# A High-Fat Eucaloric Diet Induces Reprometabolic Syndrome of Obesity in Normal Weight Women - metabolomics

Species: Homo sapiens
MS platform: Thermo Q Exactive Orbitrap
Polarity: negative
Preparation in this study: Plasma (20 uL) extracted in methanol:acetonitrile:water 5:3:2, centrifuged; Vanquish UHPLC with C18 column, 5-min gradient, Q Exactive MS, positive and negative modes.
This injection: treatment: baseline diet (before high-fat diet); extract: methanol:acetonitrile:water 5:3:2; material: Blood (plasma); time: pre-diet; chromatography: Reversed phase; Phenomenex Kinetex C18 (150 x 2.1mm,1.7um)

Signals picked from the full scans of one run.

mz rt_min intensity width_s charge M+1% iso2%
395.190 1.81 2.5e5 2 - - -
183.175 1.81 1.4e5 4 - - -
116.923 1.81 1.2e5 6 - - -
156.920 1.81 1.1e5 6 - - -
254.961 1.81 9.4e4 13 - - -
230.955 1.81 7.3e4 6 - - -
219.088 1.81 5.5e4 2 - - -
178.902 1.81 5.4e4 5 - - -
158.118 1.81 4.3e4 3 - - -
191.093 1.81 4.0e4 4 - - -
244.971 1.81 3.7e4 8 - - -
285.208 1.81 3.6e4 3 - - -
235.101 1.81 2.2e5 4 - - -
447.135 1.81 1.8e5 2 - - -
229.181 1.81 1.3e5 3 - - -
138.909 1.81 1.1e5 7 - - -
221.085 1.81 9.4e4 4 - - -
303.200 1.81 8.2e4 2 - - -
107.037 1.81 4.9e4 9 - - -
193.090 1.81 4.6e4 5 - - -
225.186 1.81 4.4e4 2 - - -
187.120 1.81 2.8e4 2 - - -
175.079 1.82 4.4e5 5 - - -
412.967 1.82 1.3e5 2 - - -
197.191 1.82 1.1e5 2 - - -
206.898 1.82 6.9e4 6 - - -
126.055 1.82 5.0e4 7 - - -
368.977 1.82 4.4e4 1 - - -
156.066 1.82 3.9e4 7 - - -
171.138 1.82 4.4e5 3 1 11 -
157.068 1.82 2.9e5 5 - - -
217.062 1.82 1.8e5 2 - - -
93.000 1.82 1.7e5 5 - - -
237.116 1.82 1.6e5 4 - - -
161.063 1.82 1.2e5 5 - - -
241.181 1.82 1.2e5 4 - - -
241.057 1.82 1.1e5 3 - - -
243.197 1.82 9.9e4 4 - - -
116.961 1.82 5.5e4 5 - - -
301.079 1.82 5.4e4 1 - - -
220.966 1.82 5.0e4 9 - - -
114.055 1.82 5.0e4 8 - - -
136.039 1.82 4.9e4 4 - - -
232.966 1.82 4.9e4 8 - - -
287.063 1.82 4.3e4 2 - - -
116.079 1.82 4.0e4 11 - - -
225.008 1.82 3.6e4 3 - - -
108.005 1.82 3.4e4 3 - - -
117.018 1.82 3.0e4 4 - - -
177.095 1.83 2.7e5 3 - - -
216.853 1.83 1.4e5 7 - - -
302.099 1.83 8.5e4 2 - - -
355.029 1.83 7.8e4 5 - - -
272.884 1.83 6.6e4 6 - - -
123.979 1.83 4.8e4 9 - - -
159.047 1.83 4.0e4 3 - - -
135.970 1.83 3.1e5 13 - - -
115.039 1.83 3.1e5 22 - - -
195.905 1.83 1.7e5 6 - - -
118.917 1.83 1.5e5 7 - - -
211.206 1.83 7.7e4 2 - - -
255.196 1.83 6.6e4 6 - - -
164.082 1.83 6.5e4 9 - - -
122.023 1.83 5.4e4 14 - - -
190.050 1.84 1.0e5 3 - - -
134.071 1.84 6.8e4 8 - - -
317.216 1.84 5.4e4 2 - - -
125.060 1.84 3.9e4 3 - - -
74.989 1.85 7.2e4 5 - - -
122.974 1.85 6.2e4 10 - - -
158.072 1.85 4.9e4 5 - - -
145.051 1.85 3.3e5 7 - - -
73.028 1.85 2.8e5 31 - - -
136.891 1.85 2.7e5 8 - - -
128.034 1.85 2.7e5 20 - - -
323.039 1.85 2.4e5 5 - - -
71.012 1.85 2.2e5 21 - - -
101.023 1.85 2.2e5 19 - - -
329.234 1.85 1.5e5 4 - - -
277.034 1.85 1.4e5 5 - - -
434.992 1.85 1.2e5 4 - - -
85.028 1.85 1.1e5 17 - - -
315.182 1.85 1.1e5 4 - - -
96.055 1.85 9.5e4 8 - - -
198.931 1.85 9.4e4 5 - - -
378.996 1.85 9.3e4 4 - - -
108.044 1.85 8.4e4 6 - - -
389.015 1.85 7.7e4 5 - - -
348.001 1.85 6.7e4 9 - - -
98.043 1.85 6.2e4 10 - - -
431.048 1.85 5.5e4 2 - - -
321.027 1.86 4.3e5 3 1 17 -
381.048 1.86 4.0e5 4 1 27 -
359.012 1.86 3.9e5 3 1 19 -
297.135 1.86 3.8e5 2 1 23 -
223.101 1.86 3.6e5 4 - - -
87.007 1.86 3.2e5 16 - - -
89.023 1.86 3.2e5 21 - - -
343.140 1.86 2.7e5 2 - - -
353.032 1.86 2.6e5 4 - - -
375.053 1.86 2.6e5 5 - - -
357.156 1.86 2.5e5 2 - - -
383.007 1.86 2.4e5 3 - - -
163.079 1.86 1.6e5 4 - - -
185.154 1.86 1.6e5 8 - - -
436.989 1.86 1.6e5 3 - - -
329.047 1.86 1.6e5 6 - - -
162.019 1.86 1.6e5 4 - - -
416.981 1.86 1.4e5 2 - - -
91.002 1.86 1.4e5 18 - - -
337.055 1.86 1.3e5 4 - - -
482.262 1.86 1.2e5 3 - - -
269.212 1.86 1.1e5 5 - - -
322.083 1.86 1.1e5 4 - - -
397.022 1.86 1.1e5 3 - - -
380.051 1.86 1.1e5 5 - - -
435.020 1.86 9.9e4 3 - - -
196.901 1.86 9.3e4 6 - - -
282.084 1.86 9.2e4 4 - - -
341.001 1.86 9.2e4 3 - - -
103.039 1.86 8.6e4 16 - - -
225.223 1.86 8.3e4 3 - - -
249.116 1.86 7.4e4 2 - - -
115.006 1.86 7.1e4 17 - - -
399.004 1.86 6.2e4 2 - - -
281.089 1.86 3.9e5 4 - - -
302.099 1.86 3.5e5 4 - - -
521.119 1.86 2.5e5 3 1 39 -
101.059 1.86 2.5e5 25 - - -
504.110 1.86 2.4e5 3 - - -
122.032 1.86 2.4e5 4 - - -
134.957 1.86 2.3e5 2 - - -
215.165 1.86 2.2e5 4 - - -
174.055 1.86 2.2e5 3 - - -
367.087 1.86 2.2e5 4 - - -
222.071 1.86 1.9e5 3 - - -
184.915 1.86 1.6e5 7 - - -
389.069 1.86 1.5e5 5 - - -
243.072 1.86 1.2e5 4 - - -
423.028 1.86 1.2e5 3 - - -
426.999 1.86 1.0e5 3 - - -
263.056 1.86 9.2e4 4 - - -
209.085 1.86 8.7e4 4 - - -
500.279 1.86 8.5e4 17 - - -
279.049 1.86 8.0e4 4 - - -
289.085 1.86 7.8e4 3 - - -
571.096 1.86 7.5e4 3 - - -
65.141 1.86 7.2e4 3 - - -
337.001 1.86 7.0e4 4 - - -
489.148 1.86 6.6e4 2 - - -
450.994 1.86 6.0e4 3 - - -
563.076 1.86 5.5e4 2 - - -
505.233 1.87 2.0e5 2 - - -
353.071 1.87 1.7e5 4 - - -
278.053 1.87 9.7e4 4 - - -
169.086 1.87 8.3e4 13 - - -
262.059 1.87 7.6e4 4 - - -
192.911 1.87 6.3e4 6 - - -
383.193 1.87 6.1e4 2 - - -
99.044 1.87 5.1e4 8 - - -
152.967 1.87 3.0e5 4 - - -
223.064 1.87 1.8e5 4 - - -
120.941 1.87 9.5e4 4 - - -
343.995 1.87 9.4e4 10 - - -
445.010 1.87 8.1e4 3 - - -
257.212 1.87 6.2e4 5 - - -
136.990 1.87 6.2e4 20 - - -
276.053 1.88 3.5e5 3 - - -
134.957 1.88 2.8e5 1 - - -
425.131 1.88 2.5e5 3 - - -
72.008 1.88 2.5e5 21 - - -
357.014 1.88 2.4e5 4 1 34 -
76.968 1.88 2.2e5 4 - - -
118.931 1.88 2.2e5 13 - - -
309.062 1.88 1.5e5 5 - - -
219.041 1.88 1.4e5 2 - - -
383.061 1.88 1.2e5 4 - - -
537.238 1.88 1.2e5 2 - - -
505.107 1.88 1.0e5 3 - - -
156.000 1.88 1.0e5 23 - - -
303.093 1.88 8.6e4 3 - - -
269.070 1.88 8.3e4 4 - - -
66.643 1.88 7.5e4 3 - - -
105.018 1.88 6.7e4 25 - - -
289.077 1.88 6.5e4 2 - - -
378.242 1.88 5.9e4 7 - - -
218.963 1.88 5.9e4 9 - - -
327.094 1.88 5.7e4 6 - - -
129.055 1.88 2.8e5 25 - - -
222.066 1.88 2.2e5 4 - - -
381.103 1.88 2.0e5 4 - - -
87.044 1.88 2.0e5 29 - - -
321.175 1.88 1.6e5 2 - - -
74.775 1.88 1.5e5 4 - - -
71.271 1.88 1.5e5 4 - - -
340.003 1.88 1.4e5 4 - - -
324.094 1.88 1.3e5 4 - - -
243.078 1.88 1.2e5 4 - - -
135.894 1.88 1.1e5 7 - - -
254.151 1.88 1.0e5 2 - - -
